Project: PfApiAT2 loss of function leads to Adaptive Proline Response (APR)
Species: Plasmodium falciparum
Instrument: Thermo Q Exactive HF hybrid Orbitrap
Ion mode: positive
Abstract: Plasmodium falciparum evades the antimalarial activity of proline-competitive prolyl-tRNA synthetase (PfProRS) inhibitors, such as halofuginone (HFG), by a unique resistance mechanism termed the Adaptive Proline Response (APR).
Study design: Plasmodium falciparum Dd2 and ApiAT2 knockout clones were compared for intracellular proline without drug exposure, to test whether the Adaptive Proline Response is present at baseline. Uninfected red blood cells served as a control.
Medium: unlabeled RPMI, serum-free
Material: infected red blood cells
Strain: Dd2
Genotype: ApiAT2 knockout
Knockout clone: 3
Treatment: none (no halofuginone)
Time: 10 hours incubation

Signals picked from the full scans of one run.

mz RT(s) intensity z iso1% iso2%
214.089 23 8.4e7 1 11 4
158.026 23 1.3e7 1 6 4
186.221 23 7.8e6 - - -
141.000 23 3.8e6 1 6 4
102.128 23 7.4e6 - - -
74.096 23 5.3e7 1 5 -
74.096 24 4.6e7 - - -
102.128 26 5.2e6 - - -
74.096 27 2.7e7 - - -
74.096 28 2.8e7 - - -
74.096 30 2.3e7 - - -
74.096 37 1.5e7 - - -
74.096 41 1.2e7 - - -
74.096 42 1.3e7 - - -
74.096 51 6.9e6 - - -
74.096 56 6.3e6 1 5 -
74.096 58 5.6e6 - - -
74.096 59 5.6e6 - - -
74.096 67 4.0e6 - - -
74.096 68 3.6e6 - - -
355.063 71 4.2e6 1 21 3
124.087 75 5.3e6 - - -
186.221 81 6.8e6 1 15 -
124.087 81 5.4e6 1 7 -
74.096 81 2.7e6 - - -
158.027 87 3.6e6 - - -
124.087 95 3.7e6 - - -
640.586 98 7.3e6 1 41 9
686.570 98 6.6e6 1 45 -
684.554 98 2.7e6 1 48 -
638.570 98 2.2e7 1 41 -
339.288 98 2.0e7 1 23 2
636.555 98 1.8e7 1 42 -
663.452 98 1.7e7 1 44 11
660.555 98 1.6e7 1 47 -
634.539 98 1.3e7 1 41 -
612.555 98 1.2e7 1 40 9
658.539 98 8.1e6 1 43 -
662.570 98 8.1e6 1 45 23
341.304 98 5.7e6 1 21 -
688.585 98 3.9e6 1 45 -
603.534 98 3.2e6 1 46 -
643.527 98 3.1e6 1 49 -
577.518 98 3.1e6 1 42 -
617.512 98 2.7e6 1 44 -
313.273 99 8.8e6 1 20 2
610.539 99 7.2e6 1 40 -
632.524 99 5.1e6 - - -
337.273 99 4.2e6 1 23 4
637.304 101 1.5e7 1 38 9
654.331 101 1.1e7 1 37 9
463.331 101 2.8e6 1 31 6
532.355 102 1.3e7 1 33 6
504.323 102 8.5e7 1 31 5
487.297 102 3.6e7 1 32 6
509.278 102 3.8e6 1 30 6
421.284 102 3.3e6 1 27 5
383.330 103 1.6e7 1 30 4
391.283 103 5.0e6 1 26 -
429.372 103 3.9e6 1 32 6
149.023 103 3.0e6 1 8 -
325.237 106 9.7e6 1 20 2
307.226 106 7.5e6 1 19 2
157.122 106 4.7e6 1 10 -
448.386 106 2.9e6 1 22 -
447.382 107 1.0e7 - - -
313.273 108 1.1e7 1 19 2
638.570 108 1.1e7 1 43 -
385.346 108 5.6e6 1 31 5
340.292 108 4.0e6 1 9 -
369.351 109 1.8e8 1 29 4
339.288 109 1.9e7 - - -
612.555 109 1.3e7 1 41 -
453.260 109 7.0e6 1 30 5
448.305 109 7.0e6 1 28 -
341.304 109 5.2e6 - - -
640.586 109 5.1e6 1 43 13
610.539 109 4.9e6 1 39 -
250.987 109 4.0e6 - - -
577.518 109 3.9e6 - - -
617.511 109 3.1e6 1 40 -
337.273 109 2.9e6 1 23 -
462.202 110 3.2e6 1 32 6
648.628 111 9.5e6 1 45 11
630.617 111 6.8e6 1 46 12
646.612 112 7.2e6 1 47 -
628.601 112 5.5e6 1 49 -
267.171 112 3.6e6 1 12 -
401.340 114 1.5e7 1 31 4
641.259 114 4.9e6 1 41 9
611.248 114 3.3e6 - - -
366.372 116 1.1e7 1 26 3
520.508 116 4.3e6 1 40 8
538.519 116 3.9e6 1 39 -
340.356 116 3.2e6 1 28 -
360.323 117 1.4e7 1 22 -
338.341 117 5.6e8 1 24 3
675.674 117 4.8e7 1 46 12
321.314 117 4.7e6 - - -
198.185 118 3.3e6 1 17 -
